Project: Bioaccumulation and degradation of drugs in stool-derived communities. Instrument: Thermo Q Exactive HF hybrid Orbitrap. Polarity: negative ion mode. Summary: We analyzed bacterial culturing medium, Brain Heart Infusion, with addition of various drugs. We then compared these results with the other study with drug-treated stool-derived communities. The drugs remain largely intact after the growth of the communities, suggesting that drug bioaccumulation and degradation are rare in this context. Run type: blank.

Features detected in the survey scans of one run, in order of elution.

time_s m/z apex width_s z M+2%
173 259.9189 2.6e4 6 - -
173 126.9043 2.4e4 6 - -
173 386.8416 1.2e5 8 - -
173 394.8910 1.2e5 7 - -
173 316.9480 5.5e4 7 - -
173 417.8549 4.6e4 6 - -
173 275.9061 4.2e4 7 - -
173 316.8747 4.1e4 5 - -
173 297.9037 2.4e4 2 - -
173 129.0299 2.3e4 3 - -
173 197.8895 3.8e4 7 - -
173 113.0600 2.8e4 5 - -
173 372.8082 2.5e4 6 - -
173 310.9313 2.2e4 6 - -
174 206.9056 3.0e4 9 - -
174 190.9751 2.9e4 4 - -
174 186.8651 2.9e4 7 - -
174 410.8114 2.5e4 4 - -
174 98.9060 2.1e4 7 - -
174 264.8821 1.6e5 6 - -
174 240.9109 1.6e5 8 - -
174 242.9435 5.4e4 7 - -
174 346.0560 4.3e4 6 - -
174 400.8569 4.1e4 6 - -
174 191.9281 3.3e4 2 - -
174 462.8787 2.6e4 5 - -
174 281.8723 2.5e4 3 - -
174 303.8962 2.2e4 6 - -
174 304.8751 2.2e4 3 - -
174 172.9409 2.0e4 2 - -
174 143.9150 2.0e4 4 - -
174 226.9784 1.2e5 15 - -
174 408.8237 1.0e5 7 - -
174 255.8223 6.6e4 6 - -
174 254.9266 5.2e4 6 - -
174 248.8871 4.4e4 7 - -
174 256.9206 3.1e4 7 - -
174 284.9161 3.0e4 3 - -
174 231.8635 2.7e4 1 - -
174 115.0028 2.3e4 7 - -
174 332.8697 1.1e5 5 - -
174 216.9283 7.6e4 12 - -
174 242.8999 5.1e4 5 - -
174 316.8536 3.7e4 3 - -
174 235.9085 2.5e4 9 - -
174 159.8863 2.1e4 5 - -
175 132.8671 2.1e5 8 - -
175 210.9624 2.5e4 3 - -
175 355.0202 2.4e4 1 - -
175 259.8164 2.2e4 2 - -
175 336.8586 1.2e5 7 - -
175 78.9581 9.6e4 38 - -
175 154.9276 5.1e4 6 - -
175 236.8873 4.9e4 7 - -
175 310.8875 4.0e4 5 - -
175 196.8768 2.5e4 6 - -
175 156.9247 2.0e4 1 - -
175 232.9442 1.1e5 7 - -
175 160.8414 8.0e4 7 - -
175 104.9531 4.6e4 8 - -
175 342.8247 4.2e4 4 - -
175 348.8594 3.0e4 8 - -
175 390.8383 2.9e4 6 - -
175 296.8200 2.9e4 5 - -
175 322.9141 2.8e4 5 - -
175 294.8711 2.6e4 4 - -
175 275.8799 2.5e4 7 - -
175 307.8562 2.3e4 5 - -
175 387.8435 2.1e4 5 - -
176 113.0076 2.2e5 2 - -
176 472.8340 6.2e4 7 - -
176 474.8344 3.5e4 6 - -
176 320.8875 3.4e4 3 - -
176 396.8917 2.9e4 6 - -
176 265.8512 2.9e4 6 - -
176 116.9230 2.8e4 6 - -
176 111.0075 2.5e4 6 - -
176 384.8619 2.5e4 5 - -
176 321.8724 2.4e4 6 - -
176 376.8124 2.1e4 4 - -
176 286.8414 2.0e4 5 - -
176 129.9750 2.3e5 14 - -
176 187.8606 8.3e4 7 - -
176 162.8385 8.1e4 7 - -
176 112.9893 7.5e4 10 - -
176 388.8420 6.0e4 7 - -
176 324.9080 2.4e4 4 - -
176 334.8704 2.2e4 6 - -
176 287.0327 2.1e4 6 - -
176 540.8222 2.1e4 2 - -
176 112.9806 9.7e4 14 - -
176 136.8624 7.7e4 7 - -
176 163.9282 3.2e4 6 - -
176 254.8532 3.0e4 5 - -
176 330.8993 2.7e4 7 - -
176 226.0543 2.0e4 2 - -
176 212.8815 2.0e4 5 - -
177 225.8973 2.7e4 6 - -
177 337.0297 2.2e4 11 - -
177 95.9752 2.1e4 5 - -
177 394.0667 1.2e5 2 - -
177 103.9757 1.0e5 7 - -
177 462.0538 5.0e4 1 - -
177 257.0054 2.2e4 7 - -
177 138.9869 2.2e4 6 - -
177 326.0789 2.2e5 2 - -
177 316.1234 1.8e5 3 - -
177 280.0735 1.3e5 2 - -
177 361.3043 1.1e5 2 - -
177 247.1295 9.9e4 2 - -
177 383.2863 6.8e4 2 - -
177 265.1261 6.6e4 2 - -
177 328.0792 6.4e4 2 - -
177 384.1107 5.4e4 2 - -
177 407.3098 5.0e4 2 - -
177 294.1415 4.8e4 2 - -
177 378.0501 4.5e4 2 - -
177 178.1354 4.2e4 1 - -
177 226.1537 3.9e4 2 - -
177 368.0949 2.9e4 2 - -
177 282.0737 2.7e4 3 - -
177 225.0621 2.4e4 3 - -
177 310.1065 2.1e4 1 - -
178 278.1255 1.3e5 2 - -
178 300.1074 1.0e5 3 - -
178 362.8758 8.1e4 7 1 -
178 90.9876 7.1e4 6 - -
178 181.1450 5.3e4 2 - -
178 238.1069 5.3e4 2 - -
178 231.9970 5.0e4 6 - -
178 320.0662 4.9e4 3 - -
178 216.1248 4.7e4 2 - -
178 137.1196 4.6e4 2 - -
178 231.8698 4.5e4 7 - -
178 502.2170 4.5e4 2 - -
178 243.1440 4.1e4 2 - -
178 132.0295 3.4e4 6 - -
178 133.0136 3.2e4 3 - -
178 333.0182 3.0e4 9 - -
178 208.9732 2.9e4 9 - -
178 165.0401 2.9e4 3 - -
178 255.0264 2.7e4 13 - -
178 355.0206 2.6e4 4 - -
178 146.0453 2.6e4 3 - -
178 198.9663 2.4e4 9 - -
178 111.0078 2.4e4 5 - -
178 301.0118 2.2e4 9 - -
178 161.0451 2.1e4 10 - -
178 283.0212 2.1e4 2 - -
178 221.1358 2.1e5 2 - -
178 195.0507 2.0e5 2 - -
178 340.0822 1.9e5 2 - -
178 149.0068 1.7e5 2 - -
178 434.2291 1.1e5 2 - -
178 147.0292 9.4e4 2 - -
178 289.0502 8.4e4 2 - -
178 289.1236 7.7e4 2 - -
178 238.1259 7.2e4 2 - -
178 154.0615 4.2e4 3 - -
178 253.0736 4.0e4 2 - -
178 316.0690 3.6e4 2 - -
178 135.0293 3.5e4 2 - -
178 283.1066 3.0e4 2 - -
178 192.0227 2.6e4 6 - -
178 155.0457 2.5e4 2 - -
178 224.9889 2.3e4 2 - -
178 504.2175 2.2e4 2 - -
178 331.0225 2.1e4 4 - -
178 103.0028 2.1e4 5 - -
179 409.2299 1.9e5 2 - -
179 407.2293 1.9e5 2 - -
179 367.0666 1.8e5 2 - -
179 236.0710 1.4e5 2 - -
179 351.0504 9.4e4 2 - -
179 475.2171 7.9e4 1 - -
179 435.0537 5.2e4 2 - -
179 436.2296 5.2e4 2 - -
179 298.0719 4.6e4 2 - -
179 297.0835 4.4e4 2 - -
179 461.2012 3.9e4 1 - -
179 231.8651 3.7e4 4 - -
179 543.2047 3.3e4 1 - -
179 408.0694 2.9e4 1 - -
179 85.9456 2.8e4 8 - -
179 191.0141 2.6e4 7 - -
179 479.2122 2.6e4 1 - -
179 139.0142 2.5e4 8 - -
179 86.9855 2.5e4 15 - -
179 377.0060 2.3e4 6 - -
179 303.0748 1.7e5 2 - -
179 140.9854 1.0e5 5 - -
179 477.2173 8.6e4 2 - -
179 411.2252 7.9e4 2 - -
179 371.0621 5.3e4 3 - -
179 447.0099 4.1e4 3 - -
179 291.0486 3.5e4 2 - -
179 255.0737 3.4e4 2 - -
179 373.0108 3.0e4 2 - -
179 159.9386 2.5e4 7 - -
179 441.0195 2.0e4 2 - -
179 369.0669 1.6e5 2 - -
179 437.0544 5.5e4 2 - -
179 449.0089 4.4e4 2 - -
179 307.0454 3.3e4 2 - -
179 375.0323 3.0e4 2 - -
180 101.9800 9.3e4 9 - -
180 102.9327 7.3e4 5 - -
180 104.9282 4.3e4 4 - -
180 91.9203 3.1e4 3 - -
180 353.0508 3.1e4 2 - -
180 68.0133 2.6e4 12 - -
180 148.9182 1.8e5 4 - -
180 338.8593 1.4e5 3 - -
180 340.8603 1.0e5 3 - -
180 89.9249 7.6e4 3 - -
180 406.8470 6.0e4 3 - -
180 196.9215 3.6e4 5 - -
180 165.8939 3.2e4 5 - -
180 163.9130 3.1e4 3 - -
180 322.8869 3.1e4 5 - -
180 101.9406 2.7e4 12 - -
180 236.8703 2.5e4 10 - -
180 344.8510 2.4e4 3 - -
180 143.9150 2.2e4 7 - -
180 342.8550 9.6e4 3 - -
180 266.8824 8.8e4 4 - -
180 148.9384 7.0e4 4 - -
180 218.8534 4.9e4 5 - -
180 392.8375 4.7e4 2 - -
180 408.8459 4.6e4 3 - -
180 241.9136 4.3e4 6 - -
180 396.8915 3.7e4 5 - -
180 476.8326 3.4e4 4 - -
180 175.9241 3.3e4 8 - -
180 136.8939 3.2e4 5 - -
180 351.8678 3.2e4 3 - -
180 410.8422 2.9e4 3 - -
180 342.8362 2.5e4 2 - -
180 346.8245 2.4e4 1 - -
181 92.9282 7.0e4 4 - -
181 209.9188 6.6e4 5 - -
181 390.8406 5.8e4 3 - -
181 116.9047 5.4e4 6 - -
181 334.8703 4.3e4 4 - -
181 150.9338 3.0e4 5 - -
181 150.9157 2.8e4 6 - -
181 164.0348 2.6e4 14 - -
181 137.8975 2.3e4 3 - -
181 182.9000 2.1e4 3 - -
181 188.8657 2.1e4 3 - -
181 328.9040 1.2e5 5 - -
181 198.8945 1.2e5 5 - -
181 262.9120 1.1e5 4 - -
181 388.8422 8.9e4 4 - -
181 154.9043 6.4e4 5 - -
181 330.8994 5.1e4 4 - -
181 174.8635 4.0e4 4 - -
181 410.8243 3.7e4 2 - -
181 226.9090 3.5e4 2 - -
181 156.8998 2.6e4 2 - -
181 277.9065 2.5e4 3 - -
181 176.8588 2.1e4 2 - -
181 200.8900 4.5e4 5 - -
181 474.8344 4.2e4 5 - -
181 268.8779 3.9e4 4 - -
181 286.8415 3.0e4 4 - -
181 256.8464 2.4e4 5 - -
181 458.8273 2.2e4 1 - -
181 344.8251 2.8e4 5 - -
181 218.8765 2.2e4 5 - -
182 298.8200 2.5e4 5 - -
182 162.9306 2.1e4 5 - -
182 181.9468 5.8e4 5 - -
182 310.9311 2.4e4 4 - -
182 168.8357 2.3e4 5 - -
182 226.9784 1.1e5 8 - -
182 215.8767 5.2e4 5 - -
182 216.8804 2.3e4 2 - -
182 243.8994 2.2e4 8 - -
182 113.3230 2.1e4 4 - -
182 91.0184 8.2e4 9 - -
182 237.8976 7.4e4 6 - -
182 284.9161 2.6e4 4 - -
183 316.8536 2.8e4 8 - -
183 281.8722 2.5e4 6 - -
183 332.8696 6.4e4 5 - -
183 154.9276 4.5e4 6 - -
183 194.9462 6.0e4 9 - -
183 394.8910 5.2e4 5 - -
183 305.8852 2.8e4 7 - -
183 189.9312 9.7e4 7 - -
183 210.9623 2.7e4 7 - -
183 128.8773 2.0e4 2 - -
183 277.1449 2.0e4 3 - -
184 116.9053 3.7e4 3 - -
184 111.0079 2.4e4 7 - -
184 91.0193 7.3e4 3 - -
184 176.9355 3.2e4 5 - -
184 175.9808 3.1e4 12 - -
184 116.9517 2.9e4 4 - -
184 130.9569 2.4e4 2 - -
184 294.9535 2.3e4 5 - -
184 145.9411 4.9e4 8 - -
184 112.9920 3.5e4 8 - -
184 68.9843 3.3e4 8 - -
184 170.8327 3.3e4 6 - -
184 257.9192 3.0e4 4 - -
185 112.9631 2.0e5 4 - -
185 226.9659 7.8e4 6 - -
185 255.8223 6.4e4 2 - -
185 257.8193 6.2e4 3 - -
185 221.8423 3.2e4 3 - -
185 210.9498 2.7e4 11 - -
185 259.8162 2.1e4 2 - -
185 216.9094 1.1e5 2 - -
185 164.9471 8.8e4 2 - -
185 98.9551 8.4e4 2 - -
185 181.9373 5.8e4 2 - -
185 186.9291 5.5e4 2 - -
185 179.8821 5.2e4 2 - -
185 316.8440 4.8e4 2 - -
185 294.8620 4.1e4 2 - -
185 317.8303 3.8e4 2 - -
185 236.8777 3.2e4 2 - -
185 194.9367 3.1e4 2 - -
185 232.9221 2.5e4 2 - -
185 264.8725 1.3e5 2 - -
185 216.9188 7.6e4 2 - -
185 332.8600 5.2e4 2 - -
185 315.8335 4.8e4 5 - -
185 265.8511 4.8e4 5 - -
185 164.9344 4.2e4 2 - -
185 237.8881 3.9e4 2 - -
185 219.8452 3.4e4 4 - -
185 267.8482 3.4e4 5 - -
185 198.8849 3.3e4 2 - -
185 270.8290 2.9e4 1 - -
185 226.9179 2.8e4 2 - -
185 175.9684 2.1e4 4 - -
185 187.1336 2.0e4 4 - -
186 342.8148 4.4e4 4 - -
186 310.8653 3.0e4 4 - -
186 154.8949 2.7e4 2 - -
186 186.8557 2.6e4 3 - -
186 152.8944 4.2e4 3 - -
187 354.8916 4.9e4 4 - -
187 130.9830 3.4e4 9 - -
187 335.8626 3.4e4 5 - -
187 288.9363 2.3e4 5 - -
187 310.8752 2.1e4 5 - -
187 294.8712 4.3e4 23 - -
187 100.9040 2.5e4 3 - -
187 278.9097 2.3e4 5 - -
188 372.8966 2.9e4 6 - -
188 101.9400 2.2e4 4 - -
188 454.8302 2.1e4 4 - -
188 304.9088 1.5e5 7 1 22
188 91.0184 8.1e4 4 - -
188 366.8573 3.5e4 8 - -
188 69.0052 3.3e4 4 - -
188 378.8102 2.8e4 11 - -
188 480.7940 4.0e4 11 - -
188 100.9036 3.0e4 3 - -
188 394.7962 2.3e4 17 - -
188 143.8645 2.3e4 8 - -
188 213.1495 2.2e4 2 - -
188 406.8282 2.1e4 7 - -
189 408.8236 1.3e5 10 1 -
189 349.8681 1.1e5 10 1 -
189 147.9385 7.6e4 25 - -
189 242.9000 7.5e4 37 - -
189 146.9703 5.4e4 3 - -
189 554.7535 4.3e4 11 - -
189 190.9380 3.8e4 3 - -
189 138.8595 2.9e4 10 - -
189 578.7252 2.6e4 4 - -
189 416.8471 2.4e4 12 - -
189 146.9451 2.2e4 2 - -
189 498.7844 2.0e4 5 - -
189 486.7667 7.9e4 10 - -
189 611.7170 2.4e4 2 - -
189 484.7707 2.3e4 3 - -
189 540.8217 2.2e4 3 - -
189 492.7320 2.1e4 4 - -
189 586.6911 2.9e4 6 - -
190 334.8637 1.5e5 18 - -
190 387.8429 6.8e4 12 - -
190 511.7926 4.4e4 11 - -
190 654.6787 3.3e4 10 - -
190 69.0052 3.3e4 11 - -
190 187.9284 3.0e4 13 - -
190 304.8696 2.5e4 6 - -
190 534.7829 2.4e4 9 - -
190 618.7648 2.2e4 10 - -
190 111.0078 2.1e4 2 - -
190 486.7852 2.0e4 16 - -
190 340.8362 2.1e5 17 - -
190 482.7895 2.1e5 16 - -
190 472.8340 8.9e4 30 - -
190 494.7900 5.5e4 13 - -
